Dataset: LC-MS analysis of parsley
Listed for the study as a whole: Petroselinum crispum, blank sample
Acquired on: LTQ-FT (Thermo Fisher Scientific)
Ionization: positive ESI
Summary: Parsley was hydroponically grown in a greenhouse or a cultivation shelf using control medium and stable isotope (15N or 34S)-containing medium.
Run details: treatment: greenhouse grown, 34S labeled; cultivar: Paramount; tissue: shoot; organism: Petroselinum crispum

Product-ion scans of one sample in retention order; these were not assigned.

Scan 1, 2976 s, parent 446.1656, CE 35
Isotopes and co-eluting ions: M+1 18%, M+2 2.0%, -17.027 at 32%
- vs 50-100%: 181.0223 205.0888 247.0428 289.0781 392.9671
- m 5-20%: 145.0534 189.1126 222.9181 231.0161 248.1023 265.8834 271.0761 375.0187 429.0703

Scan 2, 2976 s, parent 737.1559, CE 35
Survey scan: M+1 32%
- vs 50-100%: 271.0595 519.1434
- m 5-20%: 651.1844
- w 0-5%: 433.0231 475.2144 489.1362 693.1849 719.2107

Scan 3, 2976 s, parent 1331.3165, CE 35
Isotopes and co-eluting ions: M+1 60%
- vs 50-100%: 1265.1160

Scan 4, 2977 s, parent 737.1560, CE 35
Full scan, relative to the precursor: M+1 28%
- vs 50-100%: 271.0742 519.0951
- m 5-20%: 651.0600
- w 0-5%: 433.1234 475.2028 489.2031 719.1331

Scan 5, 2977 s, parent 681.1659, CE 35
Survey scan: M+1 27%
- vs 50-100%: 301.0622 302.1520 303.1225 551.1841
- s 20-50%: 550.0353
- m 5-20%: 286.0291 287.1004 288.1437 549.0836 596.9915
- w 0-5%: 258.0699 435.1984 465.0698 507.1060

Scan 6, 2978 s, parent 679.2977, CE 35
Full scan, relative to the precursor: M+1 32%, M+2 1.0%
- vs 50-100%: 647.2491
- s 20-50%: 522.2466
- m 5-20%: 464.3124 490.1977 508.1500 629.2436 643.2267
- w 0-5%: 401.2413 603.3889 611.1874 619.2113 661.3000

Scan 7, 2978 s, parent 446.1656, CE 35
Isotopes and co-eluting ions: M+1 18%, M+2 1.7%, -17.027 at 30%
- vs 50-100%: 181.0438 205.0690 247.0648 289.1238 392.9323
- m 5-20%: 149.1032 152.9832 188.9503 230.9455 248.0427 266.0554 271.1810 375.1572 429.0284

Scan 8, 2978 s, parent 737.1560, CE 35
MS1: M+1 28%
- vs 50-100%: 271.0703 519.0923
- s 20-50%: 272.1660 520.1010
- m 5-20%: 489.1586 651.1039 652.2015
- w 0-5%: 432.9932 475.1628 490.1957 693.0739 719.0712

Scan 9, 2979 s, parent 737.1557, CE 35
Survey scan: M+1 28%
- vs 50-100%: 271.0886 519.0980
- m 5-20%: 651.1212
- w 0-5%: 433.1584 475.1033 489.2131 693.2610 719.2039

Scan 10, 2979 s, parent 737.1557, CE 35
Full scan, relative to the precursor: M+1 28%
- vs 50-100%: 271.0828 519.1445
- m 5-20%: 272.0993 489.1683 520.1392 651.0588
- w 0-5%: 433.0809 475.1979 501.1641 652.1583 693.1293 719.0992

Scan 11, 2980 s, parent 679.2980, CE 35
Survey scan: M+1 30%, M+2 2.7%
- vs 50-100%: 647.2496
- s 20-50%: 522.2061
- m 5-20%: 464.2673 490.1840 508.0164 611.2841 629.2582 643.3188
- w 0-5%: 401.2054 603.3620 619.3795 661.1805

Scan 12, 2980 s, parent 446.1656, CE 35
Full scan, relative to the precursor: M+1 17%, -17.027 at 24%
- vs 50-100%: 181.0292 205.0635 247.0470 289.0957 392.9773
- s 20-50%: 428.9664
- m 5-20%: 153.0084 188.9088 223.0463 230.9165 248.0558 266.1477 271.0307 375.1854

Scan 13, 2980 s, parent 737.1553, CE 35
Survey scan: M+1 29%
- vs 50-100%: 271.0609 519.1104
- m 5-20%: 272.0358 433.0911 489.1251 520.1327 651.0986
- w 0-5%: 475.1016 652.0981 693.0720 719.1037

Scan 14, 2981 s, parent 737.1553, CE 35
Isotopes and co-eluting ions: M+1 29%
- vs 50-100%: 271.0447 272.0927 520.0859 521.1182
- s 20-50%: 273.1478 519.0710
- m 5-20%: 490.2016 652.1561 653.1390
- w 0-5%: 433.1969 434.1963 491.1707 695.1472 721.1965

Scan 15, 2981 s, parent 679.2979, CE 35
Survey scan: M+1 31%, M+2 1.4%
- vs 50-100%: 647.3911
- s 20-50%: 522.0837
- m 5-20%: 401.1311 464.1907 490.1074 508.1020 603.3423 611.3529 618.9528 629.2510 643.3455 646.7831
- w 0-5%: 587.4525 661.3869

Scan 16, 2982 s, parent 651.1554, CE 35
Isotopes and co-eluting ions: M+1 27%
- vs 50-100%: 271.1696 521.3018
- s 20-50%: 272.1562 273.1233 520.5317
- m 5-20%: 404.3682 434.2645 435.1346 519.1647 635.2227
- w 0-5%: 309.2421 315.2752 476.2307 617.1863

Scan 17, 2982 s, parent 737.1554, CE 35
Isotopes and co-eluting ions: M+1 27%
- vs 50-100%: 271.0781 272.1487 521.1576
- s 20-50%: 273.0998 519.1432 520.1534 653.1365
- m 5-20%: 652.3326 721.0522
- w 0-5%: 433.0396 434.0897 435.1773 491.2415 695.2051

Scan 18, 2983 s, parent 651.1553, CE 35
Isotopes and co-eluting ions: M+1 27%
- vs 50-100%: 271.0274 272.0502 273.1756 521.1011
- s 20-50%: 520.2515
- m 5-20%: 433.3774 435.1487 519.1679 567.1426
- w 0-5%: 434.3083 477.1811 634.8157

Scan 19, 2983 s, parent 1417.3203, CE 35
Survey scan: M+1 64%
- vs 50-100%: 455.9371 1105.2253 1331.9945

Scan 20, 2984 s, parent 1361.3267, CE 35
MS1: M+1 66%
- vs 50-100%: 444.1720 836.5374 1275.5344
- s 20-50%: 1201.0562

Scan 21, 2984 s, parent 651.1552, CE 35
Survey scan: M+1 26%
- vs 50-100%: 271.0748 519.1058
- m 5-20%: 433.0928 565.0147
- w 0-5%: 475.1729

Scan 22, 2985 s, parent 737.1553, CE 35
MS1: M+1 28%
- vs 50-100%: 271.0619 272.0714 521.1229
- s 20-50%: 273.1638 519.1074 520.1708
- m 5-20%: 652.2493 653.2048 721.1455
- w 0-5%: 433.0565 434.1259 435.0836 490.1190 491.2513

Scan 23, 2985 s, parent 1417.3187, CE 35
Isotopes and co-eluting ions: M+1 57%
- vs 50-100%: 1417.7931

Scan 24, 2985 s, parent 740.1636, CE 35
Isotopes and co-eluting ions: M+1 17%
- vs 50-100%: 271.0555 272.1185 273.1390 521.1243
- s 20-50%: 520.2303 522.1260 653.1308
- m 5-20%: 274.2236 491.2048 519.1727 654.1089 721.0406
- w 0-5%: 490.1981 722.1878

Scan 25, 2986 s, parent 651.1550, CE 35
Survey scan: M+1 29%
- vs 50-100%: 271.0735 519.1235
- m 5-20%: 565.0361
- w 0-5%: 403.1677 433.1420 475.1378

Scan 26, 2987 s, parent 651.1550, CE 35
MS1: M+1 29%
- vs 50-100%: 271.0872 272.0592 520.1214
- s 20-50%: 519.1548
- m 5-20%: 434.1594 566.0958
- w 0-5%: 433.0829 475.2675 476.2546 565.0211

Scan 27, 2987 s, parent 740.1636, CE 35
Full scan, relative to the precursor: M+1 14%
- vs 50-100%: 271.0707 272.0886 273.1257 521.1061
- s 20-50%: 519.1243 520.0923 522.2148 653.1208
- m 5-20%: 274.1946 490.2547 491.2161 652.1388 654.1725 721.1094

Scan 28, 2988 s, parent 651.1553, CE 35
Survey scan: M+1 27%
- vs 50-100%: 271.0862 519.1486
- w 0-5%: 433.1637 475.2203 565.2158

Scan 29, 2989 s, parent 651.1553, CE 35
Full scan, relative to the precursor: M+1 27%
- vs 50-100%: 271.1178 272.2019 520.1151
- s 20-50%: 519.0944
- m 5-20%: 434.2180 566.0690
- w 0-5%: 433.0374 475.1881 476.1738 565.1765

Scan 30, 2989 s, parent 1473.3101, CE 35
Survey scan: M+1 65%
- vs 50-100%: 1439.7260 1455.8397
